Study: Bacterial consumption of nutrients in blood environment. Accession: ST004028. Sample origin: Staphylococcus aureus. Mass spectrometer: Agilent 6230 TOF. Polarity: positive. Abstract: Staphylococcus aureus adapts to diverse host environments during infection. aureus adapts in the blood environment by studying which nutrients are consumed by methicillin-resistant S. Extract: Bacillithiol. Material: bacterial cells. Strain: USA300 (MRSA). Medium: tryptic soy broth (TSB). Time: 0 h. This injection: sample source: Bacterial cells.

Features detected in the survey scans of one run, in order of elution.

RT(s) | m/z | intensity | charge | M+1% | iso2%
302 | 472.329 | 9.0e3 | - | - | -
302 | 245.131 | 8.8e3 | - | - | -
302 | 470.444 | 8.4e3 | - | - | -
302 | 184.163 | 7.2e3 | - | - | -
303 | 90.090 | 2.3e4 | - | - | -
303 | 512.430 | 9.3e3 | - | - | -
303 | 434.318 | 7.7e3 | - | - | -
303 | 226.176 | 7.7e3 | - | - | -
303 | 311.171 | 7.1e3 | - | - | -
304 | 533.407 | 2.0e4 | - | - | -
304 | 155.065 | 1.3e4 | - | - | -
304 | 131.962 | 1.1e4 | - | - | -
304 | 141.136 | 8.1e3 | - | - | -
305 | 220.171 | 1.3e4 | - | - | -
305 | 882.352 | 9.1e3 | - | - | -
306 | 116.115 | 2.3e4 | - | - | -
306 | 422.233 | 2.1e4 | - | - | -
306 | 108.042 | 1.5e4 | - | - | -
306 | 148.111 | 1.3e4 | - | - | -
306 | 554.382 | 7.7e3 | - | - | -
306 | 82.945 | 7.1e3 | - | - | -
307 | 80.947 | 1.9e4 | - | - | -
307 | 781.500 | 1.5e4 | 1 | 50 | -
309 | 385.300 | 2.0e4 | - | - | -
309 | 309.140 | 1.5e4 | - | - | -
309 | 295.203 | 1.2e4 | - | - | -
309 | 218.156 | 1.0e4 | - | - | -
309 | 352.244 | 7.4e3 | - | - | -
310 | 229.144 | 1.3e4 | - | - | -
310 | 155.068 | 1.2e4 | - | - | -
310 | 472.316 | 9.0e3 | - | - | -
310 | 575.427 | 8.9e3 | - | - | -
310 | 165.111 | 8.3e3 | - | - | -
311 | 397.228 | 1.2e4 | - | - | -
311 | 141.092 | 1.1e4 | - | - | -
311 | 442.417 | 1.1e4 | - | - | -
311 | 263.186 | 8.6e3 | - | - | -
311 | 1045.398 | 7.8e3 | - | - | -
312 | 197.155 | 1.1e4 | - | - | -
312 | 222.124 | 9.5e3 | - | - | -
312 | 180.018 | 9.1e3 | - | - | -
313 | 440.239 | 3.2e4 | - | - | -
313 | 215.129 | 2.3e4 | - | - | -
313 | 369.265 | 1.5e4 | - | - | -
313 | 464.373 | 7.8e3 | - | - | -
313 | 62.057 | 7.1e3 | - | - | -
313 | 450.311 | 7.1e3 | - | - | -
314 | 197.117 | 2.0e4 | - | - | -
314 | 349.181 | 1.5e4 | - | - | -
314 | 441.249 | 1.1e4 | - | - | -
314 | 318.234 | 9.7e3 | - | - | -
314 | 423.237 | 9.2e3 | - | - | -
314 | 251.121 | 7.7e3 | - | - | -
315 | 419.160 | 1.1e4 | - | - | -
315 | 226.170 | 7.2e3 | - | - | -
316 | 225.149 | 3.0e4 | - | - | -
316 | 281.205 | 1.6e4 | - | - | -
316 | 210.115 | 1.3e4 | - | - | -
316 | 512.443 | 1.1e4 | - | - | -
316 | 190.089 | 1.1e4 | - | - | -
316 | 303.121 | 7.4e3 | - | - | -
317 | 190.020 | 3.1e4 | - | - | -
317 | 208.087 | 2.9e4 | - | - | -
317 | 164.092 | 2.0e4 | - | - | -
317 | 232.085 | 1.9e4 | - | - | -
317 | 211.110 | 1.2e4 | - | - | -
317 | 542.220 | 1.1e4 | - | - | -
317 | 193.094 | 7.9e3 | - | - | -
317 | 488.359 | 7.3e3 | - | - | -
318 | 197.122 | 1.9e4 | - | - | -
318 | 466.338 | 8.8e3 | - | - | -
318 | 183.089 | 7.4e3 | - | - | -
319 | 881.362 | 1.4e4 | - | - | -
319 | 110.061 | 1.2e4 | - | - | -
319 | 430.327 | 7.6e3 | - | - | -
320 | 484.153 | 9.6e3 | - | - | -
321 | 413.314 | 1.5e4 | - | - | -
321 | 169.093 | 1.3e4 | - | - | -
321 | 512.448 | 1.2e4 | - | - | -
322 | 295.207 | 1.3e4 | - | - | -
322 | 148.115 | 9.6e3 | - | - | -
322 | 319.237 | 9.2e3 | - | - | -
322 | 882.349 | 8.0e3 | - | - | -
322 | 263.177 | 7.9e3 | - | - | -
322 | 311.254 | 7.5e3 | - | - | -
323 | 540.213 | 1.7e4 | - | - | -
323 | 173.032 | 1.2e4 | - | - | -
323 | 684.256 | 8.6e3 | - | - | -
323 | 175.042 | 8.3e3 | - | - | -
324 | 90.976 | 2.3e4 | - | - | -
324 | 689.216 | 1.7e4 | - | - | -
325 | 368.429 | 1.3e4 | - | - | -
325 | 399.197 | 8.4e3 | - | - | -
325 | 430.166 | 7.6e3 | - | - | -
326 | 341.265 | 1.5e4 | - | - | -
326 | 539.383 | 1.4e4 | - | - | -
326 | 407.338 | 9.5e3 | - | - | -
326 | 149.019 | 9.3e3 | - | - | -
326 | 142.103 | 7.9e3 | - | - | -
326 | 57.022 | 7.3e3 | - | - | -
326 | 165.111 | 7.1e3 | - | - | -
327 | 132.002 | 1.9e4 | - | - | -
327 | 138.086 | 1.2e4 | - | - | -
327 | 488.366 | 7.5e3 | - | - | -
328 | 295.156 | 1.7e4 | - | - | -
328 | 458.373 | 1.1e4 | - | - | -
329 | 331.036 | 7.5e3 | - | - | -
329 | 486.127 | 7.3e3 | - | - | -
330 | 466.331 | 8.2e3 | - | - | -
330 | 527.428 | 7.4e3 | - | - | -
331 | 484.436 | 2.1e4 | 1 | 33 | -
331 | 369.265 | 1.3e4 | - | - | -
331 | 388.264 | 9.1e3 | - | - | -
331 | 365.193 | 7.1e3 | - | - | -
331 | 702.536 | 7.1e3 | - | - | -
332 | 235.970 | 7.0e3 | - | - | -
333 | 426.216 | 2.8e4 | - | - | -
334 | 280.143 | 1.5e4 | - | - | -
334 | 571.458 | 7.1e3 | - | - | -
335 | 473.333 | 1.2e4 | - | - | -
335 | 212.146 | 1.1e4 | - | - | -
335 | 540.441 | 8.6e3 | - | - | -
336 | 369.246 | 1.3e4 | - | - | -
336 | 369.290 | 9.5e3 | - | - | -
336 | 356.284 | 8.6e3 | - | - | -
336 | 450.308 | 7.8e3 | - | - | -
336 | 423.239 | 7.6e3 | - | - | -
337 | 130.083 | 1.0e4 | - | - | -
337 | 381.205 | 7.4e3 | - | - | -
337 | 289.072 | 7.4e3 | - | - | -
338 | 472.300 | 3.0e4 | - | - | -
338 | 548.361 | 2.3e4 | 2 | 58 | -
338 | 230.250 | 2.0e4 | - | - | -
338 | 1073.717 | 1.4e4 | 1 | 62 | -
338 | 307.097 | 9.5e3 | - | - | -
338 | 218.156 | 8.9e3 | - | - | -
339 | 309.054 | 3.2e4 | - | - | -
339 | 247.133 | 1.1e4 | - | - | -
339 | 508.036 | 9.3e3 | - | - | -
339 | 575.452 | 7.0e3 | - | - | -
340 | 342.271 | 2.8e4 | 1 | 29 | -
340 | 288.292 | 1.2e4 | - | - | -
340 | 468.393 | 1.2e4 | - | - | -
340 | 413.305 | 1.1e4 | - | - | -
340 | 280.186 | 9.3e3 | - | - | -
340 | 263.165 | 8.5e3 | - | - | -
341 | 529.168 | 2.6e4 | - | - | -
341 | 595.112 | 2.0e4 | - | - | -
341 | 272.260 | 1.5e4 | - | - | -
341 | 402.344 | 1.1e4 | - | - | -
341 | 188.076 | 1.0e4 | - | - | -
341 | 859.186 | 9.8e3 | - | - | -
341 | 537.870 | 9.2e3 | - | - | -
341 | 238.099 | 8.9e3 | - | - | -
341 | 484.426 | 8.7e3 | - | - | -
341 | 204.128 | 8.3e3 | - | - | -
341 | 1001.609 | 8.2e3 | - | - | -
341 | 222.124 | 7.6e3 | - | - | -
342 | 573.130 | 3.5e4 | 1 | 26 | -
342 | 551.149 | 3.5e4 | 1 | 24 | -
342 | 464.073 | 3.4e4 | 1 | 19 | -
342 | 881.164 | 1.1e4 | - | - | -
342 | 794.094 | 9.5e3 | - | - | -
342 | 303.047 | 8.2e3 | - | - | -
343 | 168.117 | 1.7e4 | - | - | -
343 | 424.359 | 1.3e4 | - | - | -
343 | 427.221 | 8.0e3 | - | - | -
344 | 442.091 | 3.2e4 | - | - | -
344 | 274.276 | 1.8e4 | - | - | -
344 | 617.095 | 1.6e4 | - | - | -
344 | 639.075 | 1.4e4 | - | - | -
344 | 286.274 | 1.4e4 | - | - | -
344 | 663.055 | 1.3e4 | - | - | -
344 | 512.419 | 1.1e4 | - | - | -
344 | 300.213 | 1.1e4 | - | - | -
344 | 74.057 | 1.0e4 | - | - | -
344 | 229.142 | 8.6e3 | - | - | -
344 | 466.334 | 8.5e3 | - | - | -
344 | 470.364 | 7.9e3 | - | - | -
345 | 486.059 | 2.4e4 | - | - | -
345 | 252.115 | 2.4e4 | - | - | -
345 | 641.073 | 1.5e4 | - | - | -
345 | 176.083 | 1.4e4 | - | - | -
345 | 870.574 | 1.3e4 | 1 | 58 | -
345 | 268.105 | 8.6e3 | - | - | -
345 | 685.037 | 8.5e3 | - | - | -
346 | 369.257 | 1.3e4 | - | - | -
346 | 322.195 | 1.2e4 | - | - | -
346 | 169.094 | 1.1e4 | - | - | -
346 | 193.096 | 1.0e4 | - | - | -
346 | 218.105 | 9.2e3 | - | - | -
346 | 549.083 | 7.7e3 | - | - | -
347 | 116.039 | 2.3e4 | - | - | -
347 | 136.059 | 1.5e4 | - | - | -
347 | 624.357 | 1.4e4 | - | - | -
347 | 611.629 | 8.3e3 | - | - | -
348 | 510.033 | 1.8e4 | - | - | -
348 | 202.217 | 1.3e4 | - | - | -
349 | 355.012 | 2.8e4 | - | - | -
349 | 219.042 | 1.6e4 | - | - | -
349 | 214.255 | 1.5e4 | - | - | -
349 | 553.998 | 1.3e4 | - | - | -
349 | 532.016 | 1.2e4 | - | - | -
349 | 183.088 | 1.0e4 | - | - | -
349 | 103.085 | 7.5e3 | - | - | -
350 | 574.290 | 2.1e4 | 1 | 36 | -
350 | 424.367 | 1.4e4 | - | - | -
350 | 520.342 | 1.0e4 | - | - | -
350 | 135.117 | 7.3e3 | - | - | -
350 | 488.355 | 7.2e3 | - | - | -
351 | 524.049 | 1.5e4 | - | - | -
351 | 546.030 | 1.3e4 | - | - | -
351 | 846.568 | 9.0e3 | - | - | -
351 | 421.243 | 8.9e3 | - | - | -
351 | 197.155 | 8.6e3 | - | - | -
351 | 356.289 | 8.4e3 | - | - | -
352 | 347.048 | 3.2e4 | - | - | -
352 | 369.030 | 2.6e4 | - | - | -
352 | 689.214 | 2.1e4 | 1 | 27 | -
352 | 542.217 | 1.1e4 | - | - | -
352 | 369.290 | 9.6e3 | - | - | -
352 | 229.139 | 8.6e3 | - | - | -
352 | 125.069 | 7.7e3 | - | - | -
353 | 538.064 | 1.8e4 | - | - | -
353 | 539.387 | 1.6e4 | - | - | -
353 | 560.048 | 1.6e4 | - | - | -
353 | 582.029 | 1.0e4 | - | - | -
353 | 590.429 | 8.5e3 | - | - | -
353 | 319.236 | 7.9e3 | - | - | -
353 | 551.360 | 7.8e3 | - | - | -
353 | 824.306 | 7.7e3 | - | - | -
353 | 502.352 | 7.3e3 | - | - | -
354 | 751.062 | 8.6e3 | - | - | -
354 | 466.330 | 8.3e3 | - | - | -
354 | 358.253 | 8.1e3 | - | - | -
354 | 575.444 | 7.9e3 | - | - | -
354 | 352.245 | 7.7e3 | - | - | -
354 | 497.276 | 7.5e3 | - | - | -
354 | 565.367 | 7.4e3 | - | - | -
354 | 782.505 | 7.4e3 | - | - | -
355 | 553.376 | 2.7e4 | 1 | 41 | -
355 | 424.357 | 1.4e4 | - | - | -
355 | 248.069 | 1.1e4 | - | - | -
355 | 279.164 | 8.6e3 | - | - | -
355 | 527.421 | 7.9e3 | - | - | -
355 | 279.215 | 7.8e3 | - | - | -
356 | 168.124 | 1.4e4 | - | - | -
356 | 490.227 | 1.2e4 | - | - | -
356 | 452.396 | 8.5e3 | - | - | -
356 | 470.370 | 8.1e3 | - | - | -
356 | 565.550 | 7.8e3 | - | - | -
356 | 285.133 | 7.4e3 | - | - | -
356 | 365.193 | 7.2e3 | - | - | -
357 | 246.129 | 3.0e4 | - | - | -
357 | 183.169 | 1.8e4 | - | - | -
357 | 116.118 | 1.6e4 | - | - | -
357 | 518.358 | 8.0e3 | - | - | -
358 | 402.327 | 7.9e3 | - | - | -
358 | 445.364 | 7.4e3 | - | - | -
358 | 450.299 | 7.4e3 | - | - | -
359 | 823.300 | 1.6e4 | - | - | -
359 | 369.258 | 1.4e4 | - | - | -
359 | 424.366 | 1.4e4 | - | - | -
359 | 458.377 | 1.1e4 | - | - | -
360 | 152.069 | 3.2e4 | - | - | -
360 | 310.206 | 1.3e4 | - | - | -
360 | 210.117 | 1.1e4 | - | - | -
360 | 260.169 | 8.1e3 | - | - | -
361 | 539.377 | 1.3e4 | - | - | -
361 | 296.152 | 7.9e3 | - | - | -
361 | 574.461 | 7.6e3 | - | - | -
362 | 208.119 | 3.5e4 | - | - | -
362 | 151.067 | 3.0e4 | - | - | -
362 | 104.057 | 1.5e4 | - | - | -
362 | 644.554 | 8.2e3 | - | - | -
363 | 133.031 | 1.1e4 | - | - | -
363 | 538.538 | 9.7e3 | - | - | -
363 | 220.155 | 8.1e3 | - | - | -
363 | 480.236 | 7.8e3 | - | - | -
364 | 192.162 | 2.1e4 | - | - | -
364 | 339.210 | 1.6e4 | - | - | -
364 | 590.413 | 1.6e4 | - | - | -
364 | 794.559 | 1.1e4 | - | - | -
364 | 565.562 | 8.9e3 | - | - | -
364 | 514.278 | 8.5e3 | - | - | -
364 | 466.329 | 7.9e3 | - | - | -
364 | 598.281 | 7.7e3 | - | - | -
364 | 470.362 | 7.0e3 | - | - | -
365 | 294.159 | 2.9e4 | - | - | -
365 | 646.510 | 2.5e4 | - | - | -
365 | 56.049 | 1.9e4 | - | - | -
365 | 498.253 | 1.5e4 | - | - | -
365 | 795.546 | 7.9e3 | - | - | -
366 | 492.277 | 1.8e4 | - | - | -
366 | 245.190 | 1.4e4 | - | - | -
366 | 606.360 | 1.3e4 | - | - | -
366 | 530.099 | 1.3e4 | - | - | -
366 | 384.050 | 1.1e4 | - | - | -
366 | 810.524 | 1.0e4 | - | - | -
366 | 591.409 | 8.6e3 | - | - | -
366 | 388.261 | 8.5e3 | - | - | -
366 | 598.293 | 8.1e3 | - | - | -
366 | 381.206 | 7.2e3 | - | - | -
366 | 449.257 | 7.1e3 | - | - | -
367 | 339.083 | 2.8e4 | - | - | -
367 | 625.607 | 1.7e4 | 2 | 45 | -
367 | 228.100 | 1.7e4 | - | - | -
367 | 219.119 | 1.5e4 | - | - | -
367 | 211.076 | 1.5e4 | - | - | -
367 | 743.095 | 1.4e4 | - | - | -
367 | 344.246 | 1.3e4 | - | - | -
367 | 662.469 | 1.2e4 | - | - | -
367 | 524.381 | 1.2e4 | - | - | -
367 | 365.189 | 7.5e3 | - | - | -
368 | 233.055 | 2.8e4 | - | - | -
368 | 306.117 | 2.8e4 | - | - | -
368 | 884.586 | 2.4e4 | 1 | 52 | -
368 | 636.598 | 1.6e4 | - | - | -
368 | 721.115 | 1.3e4 | 2 | 45 | -
368 | 250.073 | 1.3e4 | - | - | -
368 | 491.291 | 1.3e4 | - | - | -
368 | 541.090 | 1.3e4 | - | - | -
368 | 614.612 | 1.1e4 | - | - | -
368 | 732.106 | 9.7e3 | - | - | -
368 | 816.624 | 9.0e3 | - | - | -
368 | 710.124 | 8.8e3 | - | - | -
368 | 171.051 | 8.3e3 | - | - | -
369 | 334.186 | 1.3e4 | - | - | -
369 | 513.274 | 1.1e4 | - | - | -
369 | 458.370 | 1.1e4 | - | - | -
369 | 376.230 | 8.7e3 | - | - | -
370 | 238.110 | 2.4e4 | - | - | -
370 | 553.083 | 1.4e4 | - | - | -
370 | 400.301 | 1.1e4 | - | - | -
370 | 481.279 | 8.9e3 | - | - | -
370 | 450.305 | 7.1e3 | - | - | -
371 | 538.383 | 3.3e4 | - | - | -
371 | 596.043 | 2.8e4 | - | - | -
371 | 416.238 | 2.4e4 | 1 | 30 | -
372 | 846.570 | 8.4e3 | - | - | -
372 | 141.093 | 8.2e3 | - | - | -
372 | 528.415 | 7.9e3 | - | - | -
372 | 590.435 | 7.3e3 | - | - | -
373 | 765.076 | 2.1e4 | - | - | -
373 | 286.271 | 9.4e3 | - | - | -
374 | 210.111 | 1.6e4 | - | - | -
374 | 787.059 | 1.3e4 | - | - | -
374 | 166.099 | 1.2e4 | - | - | -
374 | 956.092 | 7.6e3 | - | - | -
375 | 374.226 | 2.3e4 | - | - | -
375 | 134.049 | 1.5e4 | - | - | -
376 | 474.278 | 2.5e4 | - | - | -
376 | 182.192 | 1.4e4 | - | - | -
376 | 189.203 | 1.0e4 | - | - | -
377 | 249.986 | 1.2e4 | - | - | -
377 | 458.376 | 1.1e4 | - | - | -
377 | 312.230 | 8.8e3 | - | - | -
378 | 187.145 | 2.0e4 | - | - | -
378 | 295.290 | 2.0e4 | - | - | -
378 | 400.310 | 1.5e4 | - | - | -
378 | 369.293 | 1.3e4 | - | - | -
378 | 241.225 | 1.2e4 | - | - | -
378 | 271.969 | 9.4e3 | - | - | -
378 | 527.433 | 8.4e3 | - | - | -
379 | 239.228 | 3.5e4 | - | - | -
379 | 452.232 | 2.4e4 | - | - | -
379 | 172.186 | 2.1e4 | - | - | -
379 | 453.216 | 1.6e4 | - | - | -
379 | 80.048 | 1.3e4 | - | - | -
379 | 476.317 | 9.1e3 | - | - | -
379 | 528.411 | 8.8e3 | - | - | -
379 | 497.259 | 8.7e3 | - | - | -
379 | 297.287 | 8.4e3 | - | - | -
380 | 256.179 | 2.7e4 | - | - | -
380 | 163.002 | 7.3e3 | - | - | -
380 | 374.299 | 7.1e3 | - | - | -
380 | 441.258 | 7.0e3 | - | - | -
381 | 824.225 | 1.9e4 | - | - | -
381 | 80.947 | 1.5e4 | - | - | -
381 | 473.345 | 1.1e4 | - | - | -
381 | 260.261 | 8.9e3 | - | - | -
381 | 98.073 | 8.0e3 | - | - | -
381 | 479.302 | 7.9e3 | - | - | -
381 | 342.271 | 7.6e3 | - | - | -
382 | 827.214 | 1.2e4 | - | - | -
382 | 565.531 | 1.1e4 | - | - | -
382 | 185.161 | 8.3e3 | - | - | -
382 | 402.343 | 7.6e3 | - | - | -
382 | 180.018 | 7.3e3 | - | - | -
383 | 295.155 | 1.5e4 | - | - | -
384 | 358.261 | 2.3e4 | - | - | -
384 | 73.077 | 1.9e4 | - | - | -
384 | 402.335 | 8.2e3 | - | - | -
384 | 327.215 | 7.5e3 | - | - | -
385 | 55.053 | 2.5e4 | - | - | -
385 | 152.071 | 2.4e4 | - | - | -
385 | 587.551 | 2.0e4 | - | - | -
385 | 476.322 | 9.4e3 | - | - | -
385 | 121.974 | 9.0e3 | - | - | -
385 | 422.302 | 8.9e3 | - | - | -
